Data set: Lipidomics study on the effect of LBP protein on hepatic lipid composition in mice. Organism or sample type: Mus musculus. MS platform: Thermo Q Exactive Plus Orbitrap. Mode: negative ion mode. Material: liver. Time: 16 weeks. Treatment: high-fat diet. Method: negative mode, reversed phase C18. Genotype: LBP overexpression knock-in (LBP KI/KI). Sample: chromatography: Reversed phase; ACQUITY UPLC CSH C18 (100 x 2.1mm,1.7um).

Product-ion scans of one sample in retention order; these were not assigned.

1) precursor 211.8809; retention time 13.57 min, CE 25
126.9032  100.0
211.8808  19.4

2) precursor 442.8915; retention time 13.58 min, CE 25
88.7218  11.0
95.4021  8.7
100.2977  9.6
102.9551  100.0
104.1616  9.6
116.3250  9.5
170.9422  18.9
190.3376  9.1
228.6418  22.7
238.9297  43.7
301.5398  12.6

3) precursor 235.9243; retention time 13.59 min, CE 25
79.4138  9.1
79.4314  9.1
87.9238  20.2
88.9417  8.8
90.9457  8.9
98.7843  10.3
103.9186  100.0
107.1434  9.5
107.3494  9.1
123.9447  17.5
127.9511  10.4
134.7149  10.2
146.9373  28.1
168.0259  91.4
170.3641  9.3
190.9271  32.8
198.9533  9.9
227.3596  25.4

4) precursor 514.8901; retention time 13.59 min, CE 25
110.9408  9.4
110.9502  9.2
159.0742  7.7
164.9258  10.2
174.9542  100.0
179.0529  7.7
229.8207  10.7
242.9411  75.1
310.8615  17.4
371.8155  9.5

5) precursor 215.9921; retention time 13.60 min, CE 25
144.0071  2.0
215.9917  100.0

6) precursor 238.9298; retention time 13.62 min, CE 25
102.9551  100.0
112.9839  9.1
126.9030  17.3
171.0101  4.2
195.1370  9.0
223.0273  4.2

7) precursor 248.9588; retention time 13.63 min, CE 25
112.9838  100.0
180.9106  7.2

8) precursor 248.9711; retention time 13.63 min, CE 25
112.9838  100.0
180.9110  8.4
248.9712  70.3

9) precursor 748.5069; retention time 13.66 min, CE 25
112.9835  5.2
126.9033  100.0
228.9699  5.9

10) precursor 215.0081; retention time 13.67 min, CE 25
215.0079  100.0
215.0471  0.6
215.0570  1.0

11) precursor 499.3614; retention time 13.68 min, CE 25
112.8942  7.3
125.0953  100.0
158.9765  18.2
174.9536  7.8
187.0959  37.0
226.9633  9.1
243.1222  27.1
255.2316  82.0
261.1328  47.3
294.8842  20.4
499.3647  44.8

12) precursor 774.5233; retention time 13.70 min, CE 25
126.9032  100.0
